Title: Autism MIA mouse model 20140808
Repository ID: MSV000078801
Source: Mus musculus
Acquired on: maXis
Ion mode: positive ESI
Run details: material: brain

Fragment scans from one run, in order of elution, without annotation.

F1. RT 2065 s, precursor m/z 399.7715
123.115:0.11;
124.999:0.19;
135.114:0.16;
163.016:0.19;
166.063:0.14;
184.074:0.16;
198.964:0.12;
285.174:0.13;
295.194:0.22;
313.202:0.18;
317.198:0.13;
321.207:0.85;
322.209:0.13;
325.201:0.12;
331.211:0.47;
332.218:0.17;
332.906:0.11;
337.206:0.19;
339.220:1.00;
340.222:0.32;
341.229:0.12;
343.213:0.11;
351.864:0.11;
357.231:0.22;
357.274:0.14;
358.233:0.13;
397.249:0.16;
399.770:0.30

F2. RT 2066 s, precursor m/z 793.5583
123.115:0.30;
130.092:0.44;
146.984:0.66;
147.108:0.30;
160.108:0.40;
161.118:0.34;
177.111:0.33;
184.073:0.82;
184.100:0.33;
185.073:0.32;
187.129:0.33;
259.186:0.34;
327.201:0.32;
339.292:0.28;
378.229:0.42;
393.292:0.31;
400.263:0.35;
475.230:0.28;
611.483:0.29;
649.530:0.29;
651.533:1.00;
652.530:0.40;
682.748:0.32;
758.411:0.28;
776.435:0.38;
791.066:0.28;
791.532:0.31;
793.550:0.93

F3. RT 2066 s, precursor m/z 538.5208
93.070:0.14;
184.071:0.49;
230.091:0.14;
241.056:0.22;
252.266:0.33;
254.242:0.13;
264.107:0.14;
264.267:0.98;
278.892:0.16;
282.283:0.21;
300.006:0.15;
313.271:0.50;
371.212:0.16;
380.771:0.18;
387.763:0.14;
402.323:0.14;
425.825:0.15;
427.871:0.14;
438.849:0.15;
469.883:0.15;
481.768:0.19;
492.714:0.16;
495.233:0.14;
498.495:0.18;
502.508:0.18;
505.508:0.14;
520.502:1.00;
521.512:0.34

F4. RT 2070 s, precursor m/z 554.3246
97.102:0.14;
109.064:0.18;
117.066:0.17;
120.962:0.17;
120.995:0.14;
125.008:0.14;
146.102:0.17;
164.001:0.16;
184.073:0.22;
209.791:0.15;
216.023:0.16;
300.085:0.16;
336.161:0.15;
382.294:0.15;
399.783:0.16;
401.283:0.14;
411.303:0.23;
413.301:0.61;
413.337:0.17;
447.523:0.14;
463.749:0.16;
478.337:0.16;
509.313:0.19;
536.303:0.14;
546.602:0.24;
551.392:0.15;
552.299:1.00;
552.462:0.17

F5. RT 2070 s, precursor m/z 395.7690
139.004:0.21;
161.962:0.27;
163.016:0.44;
167.979:0.20;
179.964:0.21;
181.032:0.20;
201.166:0.23;
211.207:0.24;
272.938:0.21;
275.001:0.22;
288.137:0.28;
291.152:0.22;
295.205:0.33;
296.212:0.20;
297.175:0.22;
311.198:0.22;
312.190:0.21;
313.204:0.27;
329.196:0.23;
334.344:0.22;
337.199:0.23;
339.219:1.00;
339.810:0.21;
343.193:0.24;
344.194:0.27;
345.193:0.25;
388.289:0.23;
393.369:0.26

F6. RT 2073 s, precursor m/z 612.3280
136.929:0.18;
141.043:0.19;
146.983:0.18;
147.115:0.25;
184.075:0.37;
194.118:0.28;
199.089:0.20;
222.897:0.18;
245.211:0.18;
249.181:0.20;
275.172:0.20;
287.900:0.20;
319.034:0.20;
339.296:0.29;
357.240:0.17;
375.134:0.18;
396.750:0.22;
400.777:0.24;
465.231:0.22;
470.280:0.18;
485.259:0.45;
525.253:0.18;
541.921:0.19;
544.334:1.00;
545.336:0.44;
572.351:0.18;
581.880:0.17;
610.264:0.18

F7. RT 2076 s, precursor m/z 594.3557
104.113:0.49;
119.082:0.46;
142.939:0.47;
146.978:0.82;
147.006:0.46;
147.096:0.57;
175.138:0.38;
184.078:0.46;
237.154:0.57;
260.163:0.43;
265.946:0.62;
299.991:0.39;
308.119:0.49;
354.303:0.39;
390.300:0.58;
390.917:0.41;
441.794:0.63;
481.261:0.47;
481.968:0.43;
495.733:0.39;
511.295:0.40;
524.272:0.43;
545.806:0.60;
562.875:0.48;
591.356:0.46;
592.306:0.42;
592.843:0.48;
594.351:1.00

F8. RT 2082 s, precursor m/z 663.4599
104.105:0.50;
105.136:0.21;
142.858:0.18;
144.885:0.22;
146.979:0.33;
212.147:0.17;
215.140:0.21;
223.147:0.22;
235.119:0.20;
278.016:0.18;
304.999:0.19;
364.223:0.18;
421.229:0.20;
426.835:0.19;
478.362:0.18;
485.266:0.60;
486.259:0.21;
487.273:0.18;
524.280:0.25;
539.760:0.21;
544.338:0.93;
545.343:0.84;
577.530:0.33;
594.348:0.26;
599.506:0.42;
660.445:1.00;
660.945:0.28;
661.448:0.36

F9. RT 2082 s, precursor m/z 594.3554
104.099:0.74;
124.993:0.47;
129.173:0.51;
140.063:0.50;
145.079:0.63;
146.982:0.54;
184.071:0.53;
281.158:0.54;
321.215:0.58;
324.262:0.58;
386.249:0.46;
390.308:0.93;
411.778:0.55;
463.207:1.00;
481.182:0.64;
485.265:0.47;
510.038:0.59;
520.323:0.50;
520.645:0.46;
522.403:0.46;
523.330:0.49;
525.293:0.58;
535.276:0.87;
564.343:0.50;
576.401:0.47;
591.393:0.79;
592.345:0.99;
592.392:0.80

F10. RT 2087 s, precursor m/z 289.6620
112.987:0.36;
120.923:0.45;
124.999:0.44;
138.137:0.35;
139.027:0.41;
149.015:0.35;
156.978:0.36;
160.128:0.49;
163.950:0.44;
167.045:0.48;
184.074:0.39;
188.107:0.35;
191.003:0.36;
217.161:0.38;
231.018:0.36;
236.735:0.43;
236.977:0.36;
236.998:0.48;
240.095:1.00;
241.101:0.44;
248.031:0.49;
249.179:0.96;
256.027:0.36;
267.072:0.39;
272.146:0.36;
280.745:0.46;
280.789:0.49;
281.146:0.44

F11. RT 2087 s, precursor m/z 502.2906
99.081:0.08;
135.114:0.07;
149.997:0.07;
154.942:0.07;
171.117:0.07;
176.993:0.14;
183.187:0.07;
195.010:0.08;
230.143:0.07;
252.191:0.07;
259.033:0.07;
329.129:0.10;
340.293:0.08;
341.185:0.08;
435.216:0.10;
441.230:0.17;
442.225:0.07;
459.245:0.50;
460.248:0.10;
461.285:0.07;
478.280:0.07;
478.332:0.07;
478.770:0.09;
486.287:0.08;
499.308:0.07;
499.796:0.08;
500.304:0.07;
502.288:1.00

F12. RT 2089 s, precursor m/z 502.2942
107.088:0.12;
109.100:0.08;
120.962:0.08;
135.116:0.11;
136.925:0.09;
153.128:0.08;
165.167:0.12;
179.180:0.09;
184.073:0.09;
294.261:0.08;
323.128:0.10;
339.283:0.23;
359.145:0.08;
380.276:0.11;
386.265:0.08;
441.232:0.30;
441.285:0.08;
442.244:0.15;
448.086:0.09;
451.506:0.08;
459.246:0.33;
460.257:0.10;
468.772:0.09;
482.213:0.09;
495.526:0.09;
500.300:0.12;
500.460:0.08;
502.291:1.00

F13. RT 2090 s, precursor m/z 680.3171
104.110:0.30;
133.090:0.26;
165.103:0.30;
177.110:0.25;
184.075:0.55;
194.129:0.29;
235.151:0.28;
237.154:0.25;
283.916:0.35;
287.907:0.35;
290.158:0.31;
302.190:0.35;
304.187:0.26;
328.202:0.27;
329.973:0.28;
362.230:0.31;
379.220:0.25;
485.262:0.60;
528.013:0.27;
531.840:0.27;
544.333:1.00;
544.384:0.25;
579.020:0.30;
646.412:0.27;
657.378:0.28;
658.098:0.26;
660.431:0.26;
678.503:0.30

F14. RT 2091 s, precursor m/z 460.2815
110.971:0.13;
136.936:0.16;
176.991:0.12;
250.983:0.14;
253.092:0.11;
253.883:0.11;
269.104:0.09;
287.114:0.10;
295.193:0.10;
305.239:0.14;
320.752:0.15;
389.257:0.13;
399.226:0.34;
400.230:0.06;
401.228:0.13;
401.262:0.10;
417.239:0.38;
418.229:0.26;
418.304:0.09;
419.244:0.11;
419.371:0.05;
420.230:0.14;
422.749:0.12;
430.305:0.08;
442.250:0.14;
444.192:0.07;
458.160:0.11;
460.284:1.00

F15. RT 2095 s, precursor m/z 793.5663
90.980:0.31;
119.078:0.30;
121.095:0.33;
129.069:0.26;
129.090:0.26;
131.106:0.52;
161.126:0.32;
162.963:0.30;
184.075:0.80;
219.155:0.30;
249.181:0.26;
253.190:0.35;
267.293:0.29;
311.679:0.31;
340.212:0.28;
354.730:0.30;
370.232:0.29;
508.791:0.32;
544.345:0.60;
545.333:0.29;
577.509:0.34;
651.533:1.00;
652.520:0.41;
697.421:0.26;
723.527:0.29;
782.563:0.51;
790.014:0.32;
791.547:0.29

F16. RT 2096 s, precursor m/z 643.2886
104.105:0.62;
164.003:0.49;
177.110:0.50;
184.084:0.70;
187.126:0.52;
206.794:0.76;
226.017:0.55;
232.908:0.56;
249.159:0.51;
283.019:0.84;
331.189:0.47;
335.232:1.00;
352.248:0.48;
357.052:0.53;
385.266:0.60;
412.231:0.49;
463.212:0.61;
463.244:0.57;
485.328:0.53;
491.890:0.49;
522.377:0.49;
545.340:0.53;
553.822:0.52;
607.351:0.48;
611.863:0.50;
632.880:0.60;
639.843:0.53;
641.373:0.62

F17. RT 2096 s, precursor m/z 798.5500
133.084:0.34;
146.981:0.34;
160.141:0.33;
162.951:0.64;
173.116:0.39;
174.132:0.45;
184.072:1.00;
218.873:0.35;
237.149:0.36;
264.269:0.34;
280.196:0.33;
293.188:0.38;
319.696:0.41;
334.024:0.38;
352.835:0.35;
369.751:0.34;
414.248:0.39;
479.327:0.43;
507.209:0.33;
537.362:0.31;
544.503:0.34;
563.358:0.38;
571.443:0.39;
597.725:0.33;
771.386:0.32;
795.556:0.32;
796.517:0.38;
798.558:0.66

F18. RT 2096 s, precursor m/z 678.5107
104.104:0.36;
126.975:0.31;
131.118:0.30;
140.079:0.25;
145.125:0.26;
148.113:0.25;
173.097:0.25;
184.073:1.00;
202.118:0.25;
206.797:0.31;
209.123:0.25;
227.154:0.26;
240.184:0.26;
244.158:0.28;
246.140:0.28;
264.185:0.25;
316.879:0.31;
324.198:0.27;
354.209:0.32;
366.717:0.32;
401.231:0.31;
441.916:0.26;
486.263:0.37;
499.807:0.30;
531.300:0.31;
544.336:0.53;
625.389:0.26;
678.517:0.65

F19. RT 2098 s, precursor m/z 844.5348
119.084:0.42;
147.108:0.45;
177.118:0.38;
223.138:0.40;
235.144:0.50;
272.166:0.52;
308.193:0.54;
322.218:0.49;
374.904:0.50;
420.280:0.39;
476.306:0.41;
476.662:0.35;
579.548:0.45;
588.290:0.41;
599.485:0.39;
661.935:0.37;
700.539:0.37;
717.418:0.36;
723.508:0.43;
740.482:0.38;
781.542:0.40;
799.567:0.36;
807.046:0.36;
808.014:0.64;
833.550:0.38;
841.566:0.56;
842.567:0.39;
844.526:1.00

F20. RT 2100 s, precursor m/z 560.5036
147.101:0.14;
181.024:0.24;
184.068:0.23;
279.900:0.19;
288.920:0.16;
291.943:0.16;
306.237:0.15;
322.860:0.15;
331.224:0.15;
381.306:0.23;
392.788:0.17;
398.769:0.18;
399.790:0.16;
417.224:0.13;
451.308:0.15;
452.673:0.13;
474.736:0.14;
502.771:0.16;
504.349:0.19;
505.338:0.13;
507.370:0.13;
513.223:0.13;
515.356:0.17;
522.358:0.16;
544.335:0.13;
545.366:0.15;
558.737:0.14;
560.495:1.00

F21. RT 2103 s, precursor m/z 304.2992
105.069:0.32;
110.979:0.59;
121.955:0.39;
180.962:0.92;
181.021:0.57;
184.073:0.44;
212.231:0.13;
240.097:0.31;
240.153:0.28;
245.267:0.28;
249.150:0.36;
263.904:0.33;
264.185:0.54;
265.048:0.35;
271.196:0.51;
271.238:0.22;
280.842:0.19;
281.699:0.14;
284.013:0.56;
289.187:0.47;
304.297:1.00

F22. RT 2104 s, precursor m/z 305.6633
104.105:0.82;
119.086:1.00;
139.036:0.85;
147.079:0.72;
154.937:0.52;
162.948:0.82;
168.157:0.42;
193.778:0.82;
213.250:0.62;
216.183:0.57;
240.101:0.60;
241.094:0.60;
241.159:0.33;
243.086:0.18;
252.053:0.75;
277.109:0.53;
297.734:0.92;
301.095:0.87;
303.159:0.88;
303.204:0.28

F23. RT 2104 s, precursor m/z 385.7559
97.098:0.35;
124.999:1.00;
154.077:0.39;
163.154:0.49;
164.026:0.37;
175.060:0.41;
184.106:0.36;
189.120:0.41;
217.003:0.36;
222.218:0.37;
226.109:0.57;
227.205:0.55;
270.139:0.32;
308.161:0.40;
309.162:0.40;
309.209:0.41;
310.231:0.43;
311.192:0.34;
311.220:0.44;
312.198:0.49;
313.209:0.42;
317.212:0.45;
327.195:0.40;
331.199:0.34;
331.232:0.35;
336.198:0.49;
337.329:0.34;
344.130:0.35

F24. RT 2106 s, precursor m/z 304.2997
115.116:0.25;
125.004:0.30;
131.004:0.38;
138.138:0.27;
153.010:0.28;
154.934:0.35;
157.035:0.14;
171.021:0.30;
177.179:0.22;
184.072:0.64;
185.076:0.18;
187.053:0.28;
201.053:0.19;
212.231:0.20;
214.101:0.30;
225.870:0.26;
227.826:0.18;
238.793:0.18;
239.128:0.32;
247.033:0.39;
285.013:0.34;
304.295:1.00

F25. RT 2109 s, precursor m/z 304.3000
91.055:0.67;
112.997:0.37;
148.986:0.51;
149.039:0.60;
166.055:0.47;
180.954:0.50;
184.073:0.30;
189.112:0.46;
212.246:0.30;
214.118:0.40;
214.238:0.42;
275.120:0.29;
290.816:0.37;
302.159:0.18;
304.301:1.00

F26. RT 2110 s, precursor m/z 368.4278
141.065:0.03;
145.821:0.06;
184.070:0.09;
213.967:0.04;
215.179:0.03;
242.999:0.07;
253.846:0.06;
265.224:0.06;
269.767:0.09;
306.356:0.07;
324.879:0.11;
328.884:0.06;
329.724:0.02;
330.874:0.02;
331.811:0.06;
339.249:0.08;
366.171:0.03;
366.333:0.05;
366.439:0.05;
368.425:1.00

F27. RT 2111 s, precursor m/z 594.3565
105.112:0.25;
146.983:0.27;
184.070:0.22;
189.112:0.23;
191.121:0.23;
202.114:0.35;
247.834:0.24;
248.153:0.20;
281.185:0.34;
311.184:0.28;
321.215:0.26;
331.163:0.26;
389.304:0.23;
453.312:0.20;
491.263:0.29;
500.300:0.27;
504.878:0.23;
518.271:0.22;
529.833:0.21;
535.271:0.39;
535.302:0.26;
536.267:0.23;
543.890:0.29;
569.286:0.28;
591.437:0.28;
592.292:0.29;
592.336:0.24;
594.359:1.00

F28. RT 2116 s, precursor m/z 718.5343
130.983:0.44;
147.109:0.41;
159.143:0.42;
177.111:0.72;
184.073:1.00;
235.815:0.47;
242.163:0.54;
246.137:0.61;
269.160:0.47;
278.182:0.58;
302.193:0.54;
306.277:0.59;
309.048:0.53;
310.207:0.50;
314.879:0.53;
321.205:0.52;
324.291:0.46;
351.208:0.47;
362.711:0.53;
489.243:0.46;
505.289:0.60;
573.465:0.42;
592.709:0.50;
690.418:0.56;
703.463:0.45;
714.443:0.53;
716.955:0.43;
718.542:0.70

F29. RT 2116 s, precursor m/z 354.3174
113.077:0.29;
113.906:0.46;
121.030:0.46;
123.115:0.29;
125.993:0.41;
168.976:0.12;
184.076:0.38;
264.271:0.44;
265.266:0.62;
289.160:0.50;
289.993:0.39;
293.263:0.51;
295.279:0.38;
312.157:0.24;
313.295:0.38;
316.690:0.29;
320.856:0.28;
331.302:1.00;
332.300:0.40;
333.320:0.26;
349.157:0.32;
349.321:0.26;
352.140:0.21;
354.317:0.26

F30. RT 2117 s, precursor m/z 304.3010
167.019:0.26;
198.837:0.17;
212.235:0.24;
213.240:0.30;
218.964:0.16;
252.217:0.18;
278.942:0.23;
285.107:0.32;
302.086:0.22;
304.298:1.00

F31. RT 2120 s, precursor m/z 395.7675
103.057:0.83;
112.989:0.70;
125.004:0.91;
155.971:0.59;
163.008:0.79;
180.142:0.98;
197.136:0.65;
217.750:0.58;
225.055:0.61;
242.058:0.62;
276.206:0.82;
291.170:0.70;
315.298:0.59;
321.206:0.62;
331.205:0.79;
333.890:0.67;
341.913:0.56;
344.190:0.73;
353.268:0.59;
357.312:0.74;
362.067:0.56;
362.203:0.58;
372.735:0.79;
376.762:0.71;
377.754:0.64;
383.246:1.00;
393.221:0.67;
393.265:0.62

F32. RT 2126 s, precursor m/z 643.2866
147.002:0.29;
147.106:0.42;
184.070:0.41;
189.128:0.31;
195.100:0.37;
203.173:0.34;
259.113:0.31;
259.170:0.31;
264.172:0.30;
265.004:0.71;
270.169:0.33;
277.205:0.28;
283.017:0.58;
293.191:0.28;
306.679:0.33;
322.875:0.32;
328.213:0.30;
335.396:0.29;
416.233:0.31;
471.290:0.30;
477.509:0.33;
481.250:0.50;
501.221:0.31;
598.634:0.40;
605.176:0.33;
625.398:0.36;
640.345:0.29;
643.284:1.00

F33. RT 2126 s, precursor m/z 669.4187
107.082:0.31;
129.911:0.27;
145.125:0.30;
162.109:0.28;
187.113:0.32;
205.142:0.35;
224.131:0.31;
251.147:0.28;
259.154:0.29;
275.166:0.32;
292.847:0.26;
294.169:0.31;
295.115:0.28;
311.191:0.29;
322.868:0.54;
338.257:0.27;
351.211:0.35;
356.256:0.26;
365.245:0.31;
379.724:0.26;
478.796:0.41;
497.036:0.33;
571.191:0.31;
576.807:0.29;
579.595:0.38;
666.276:0.27;
667.285:0.30;
669.422:1.00

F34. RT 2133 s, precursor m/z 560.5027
123.115:0.14;
231.127:0.15;
264.088:0.16;
288.927:0.11;
295.195:0.19;
296.301:0.09;
308.084:0.17;
331.217:0.21;
338.886:0.20;
339.219:0.29;
356.834:0.13;
366.271:0.09;
368.257:0.11;
369.292:0.08;
408.782:0.16;
424.906:0.14;
429.184:0.11;
432.027:0.09;
437.217:0.15;
474.771:0.11;
478.338:0.14;
481.257:0.08;
502.343:0.14;
504.346:0.13;
517.226:0.18;
546.341:0.08;
558.351:0.13;
560.505:1.00

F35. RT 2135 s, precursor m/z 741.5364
121.992:0.21;
149.100:0.26;
165.098:0.23;
178.104:0.20;
181.128:0.21;
184.071:1.00;
189.136:0.29;
191.130:0.35;
192.132:0.27;
240.156:0.20;
249.172:0.25;
265.168:0.22;
300.199:0.20;
341.222:0.26;
359.902:0.23;
385.238:0.27;
399.738:0.24;
427.460:0.21;
465.952:0.25;
496.987:0.26;
559.856:0.20;
573.479:0.21;
617.378:0.22;
666.464:0.27;
700.482:0.42;
701.498:0.41;
725.586:0.23;
732.562:0.24

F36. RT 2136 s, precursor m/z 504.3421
104.105:0.98;
124.997:0.69;
149.138:0.80;
184.069:0.67;
194.995:0.94;
216.058:1.00;
228.180:0.67;
238.928:0.63;
250.983:0.88;
311.198:0.84;
339.292:0.96;
358.245:0.69;
365.299:0.88;
366.317:0.59;
407.203:0.82;
413.152:0.63;
437.267:0.61;
438.823:0.94;
447.215:0.92;
457.305:0.90;
459.251:0.71;
465.343:0.53;
490.391:0.55;
495.813:0.82;
501.204:0.80;
501.292:0.65;
502.294:0.88;
502.335:0.90

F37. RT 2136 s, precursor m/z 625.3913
174.098:0.20;
177.117:0.14;
184.069:0.30;
185.081:0.17;
191.132:0.19;
199.148:0.15;
203.133:0.20;
215.149:0.17;
246.155:0.23;
269.228:0.14;
275.846:0.25;
292.878:0.15;
318.066:0.15;
363.294:0.14;
366.721:0.23;
400.681:0.20;
404.447:0.15;
442.250:0.15;
468.156:0.15;
473.277:0.18;
498.869:0.18;
527.346:0.15;
560.360:0.19;
564.911:0.20;
622.324:0.16;
622.398:0.18;
623.343:0.18;
625.389:1.00

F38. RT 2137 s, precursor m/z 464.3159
123.139:0.42;
125.004:0.39;
136.012:0.39;
136.929:0.31;
138.123:0.42;
142.028:0.35;
155.008:0.55;
161.113:0.56;
163.017:0.40;
173.023:0.33;
187.055:0.40;
198.044:0.37;
240.732:0.33;
240.917:0.34;
247.039:0.29;
292.297:0.60;
293.305:0.34;
311.308:0.32;
353.028:0.37;
357.142:0.51;
397.107:0.35;
397.261:0.39;
424.296:0.31;
441.753:0.37;
447.299:0.31;
455.139:0.38;
457.773:0.42;
464.313:1.00

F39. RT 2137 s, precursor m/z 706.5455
109.075:0.10;
125.003:0.10;
131.085:0.09;
133.089:0.21;
134.089:0.09;
155.100:0.11;
181.110:0.10;
184.070:1.00;
186.079:0.15;
197.125:0.09;
247.824:0.11;
259.148:0.10;
302.840:0.11;
315.796:0.10;
348.017:0.13;
349.187:0.09;
367.075:0.10;
368.245:0.10;
378.678:0.15;
403.768:0.09;
482.300:0.10;
517.846:0.10;
562.329:0.11;
578.398:0.10;
659.838:0.10;
703.576:0.17;
704.570:0.15;
706.540:0.20

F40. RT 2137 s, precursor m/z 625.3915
133.088:0.22;
155.013:0.25;
158.094:0.27;
172.115:0.20;
184.071:0.18;
195.801:0.22;
234.900:0.21;
272.238:0.20;
277.201:0.19;
283.019:0.26;
283.256:0.22;
293.183:0.33;
361.268:0.20;
362.275:0.22;
369.750:0.19;
381.267:0.19;
396.137:0.19;
408.774:0.21;
429.168:0.19;
461.768:0.26;
496.336:0.21;
530.218:0.19;
535.303:0.28;
583.368:0.22;
593.866:0.36;
608.438:0.22;
621.927:0.28;
625.391:1.00

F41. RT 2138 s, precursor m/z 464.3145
98.097:0.24;
98.980:0.18;
102.058:0.17;
142.024:0.35;
146.054:0.23;
152.148:0.24;
155.002:0.36;
173.019:0.34;
199.120:0.12;
204.004:0.23;
247.208:0.23;
261.088:0.24;
292.297:0.65;
293.304:0.39;
310.311:0.23;
336.850:0.19;
337.102:0.23;
341.229:0.15;
362.222:0.16;
390.285:0.12;
423.285:0.29;
433.761:0.22;
446.310:0.15;
447.296:0.32;
448.305:0.14;
448.705:0.23;
462.255:0.17;
464.314:1.00

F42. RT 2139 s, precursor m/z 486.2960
146.001:0.28;
155.068:0.30;
176.993:0.50;
181.021:0.34;
209.054:0.18;
220.783:0.12;
258.041:0.28;
282.912:0.17;
313.278:0.46;
316.298:0.23;
338.195:0.28;
348.875:0.19;
373.784:0.25;
389.865:0.27;
395.781:0.30;
406.173:0.25;
425.255:0.24;
426.232:0.25;
437.184:0.12;
443.244:0.26;
443.305:0.29;
444.253:0.28;
451.177:0.29;
467.778:0.29;
478.330:0.26;
483.299:0.35;
484.460:0.21;
486.298:1.00

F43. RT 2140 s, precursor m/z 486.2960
120.963:0.44;
195.006:0.42;
195.217:0.06;
296.198:0.34;
311.233:0.35;
313.282:0.34;
321.201:0.24;
376.665:0.40;
405.215:0.41;
409.280:0.17;
412.772:0.62;
413.147:0.28;
425.230:0.31;
442.192:0.24;
442.945:0.26;
443.187:0.37;
443.261:0.58;
443.371:0.10;
444.234:0.27;
450.252:0.42;
465.231:0.53;
468.303:0.25;
483.288:0.25;
484.276:0.26;
484.403:0.32;
486.293:1.00

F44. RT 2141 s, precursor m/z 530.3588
104.108:0.44;
105.067:0.27;
146.990:0.29;
208.175:0.30;
225.112:0.37;
233.045:0.31;
246.970:0.31;
302.868:0.23;
335.188:0.35;
339.281:0.31;
343.308:0.27;
357.236:0.27;
441.393:0.36;
467.227:0.28;
471.276:0.42;
471.419:0.28;
472.284:0.36;
473.260:0.26;
478.317:0.27;
483.375:0.27;
499.086:0.29;
507.379:0.34;
526.844:0.40;
527.095:0.27;
528.287:1.00;
528.323:0.31;
528.352:0.33;
530.360:0.48

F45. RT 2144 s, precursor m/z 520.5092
104.105:0.39;
124.998:0.35;
183.944:0.35;
184.070:1.00;
185.077:0.50;
193.125:0.46;
252.269:0.30;
264.268:0.26;
295.231:0.31;
300.202:0.46;
313.201:0.30;
315.185:0.37;
322.867:0.32;
331.214:0.45;
346.298:0.42;
357.229:0.27;
385.164:0.27;
399.778:0.38;
400.267:0.32;
400.777:0.35;
403.213:0.30;
447.236:0.39;
453.956:0.33;
479.334:0.40;
504.320:0.29;
505.352:0.32;
518.355:0.31;
518.842:0.27

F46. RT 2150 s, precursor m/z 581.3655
155.063:0.14;
170.096:0.15;
184.068:0.15;
184.097:0.12;
185.067:0.09;
191.099:0.12;
194.950:0.08;
217.034:0.09;
251.125:0.13;
347.164:0.14;
372.339:0.10;
383.234:0.12;
440.311:0.09;
444.376:0.13;
466.810:0.09;
475.299:0.08;
477.221:0.09;
479.004:0.14;
524.308:0.14;
543.787:0.13;
545.662:0.09;
551.824:0.10;
577.853:0.19;
577.892:0.14;
578.359:0.14;
579.382:0.08;
579.776:0.08;
581.362:1.00

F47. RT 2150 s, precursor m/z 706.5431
50.063:0.12;
178.127:0.10;
184.074:1.00;
184.100:0.23;
185.073:0.22;
217.131:0.11;
218.161:0.11;
229.157:0.11;
235.153:0.16;
239.001:0.11;
277.145:0.12;
293.701:0.12;
298.863:0.10;
322.203:0.13;
327.205:0.12;
336.215:0.11;
342.961:0.12;
360.064:0.11;
367.974:0.13;
380.906:0.12;
475.307:0.11;
534.015:0.11;
585.396:0.11;
593.056:0.11;
629.396:0.16;
630.909:0.12;
703.576:0.33;
704.563:0.19

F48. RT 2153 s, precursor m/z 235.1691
95.065:0.41;
179.109:0.36;
187.891:0.48;
197.114:0.56;
235.167:1.00

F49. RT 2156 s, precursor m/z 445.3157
137.060:0.63;
143.160:0.11;
147.043:0.97;
180.957:0.49;
234.979:0.54;
293.195:0.23;
295.197:1.00;
306.906:0.70;
321.212:0.86;
331.225:0.91;
339.221:1.00;
365.671:0.51;
372.912:0.81;
391.819:0.84;
401.936:0.58;
409.313:0.47;
421.426:0.11;
426.109:0.63;
427.793:0.28;
436.773:0.46;
441.987:0.19;
443.326:0.54

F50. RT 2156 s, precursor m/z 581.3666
55.931:0.36;
134.998:0.18;
154.917:0.23;
155.009:0.24;
165.159:0.17;
184.070:0.48;
184.095:0.23;
222.046:0.20;
242.930:0.16;
312.877:0.20;
368.204:0.16;
421.295:0.30;
439.178:0.27;
451.756:0.27;
478.335:0.24;
515.803:0.25;
535.313:0.26;
546.360:0.20;
548.416:0.23;
556.999:0.20;
564.491:0.20;
564.533:0.16;
577.448:0.16;
577.888:0.20;
578.324:0.28;
579.328:0.26;
579.643:0.23;
581.364:1.00

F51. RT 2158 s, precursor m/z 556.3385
105.071:0.49;
132.096:0.28;
155.006:0.29;
191.130:0.31;
191.176:0.32;
198.047:0.39;
217.073:0.33;
229.130:0.28;
229.151:0.30;
229.214:0.39;
251.043:0.36;
302.871:0.36;
308.088:0.38;
313.282:0.34;
321.376:0.34;
331.391:0.35;
365.321:0.30;
376.908:0.36;
415.321:1.00;
415.359:0.33;
416.320:0.66;
448.372:0.34;
502.807:0.33;
545.523:0.43;
552.835:0.29;
554.391:0.32;
554.542:0.28;
556.336:0.52
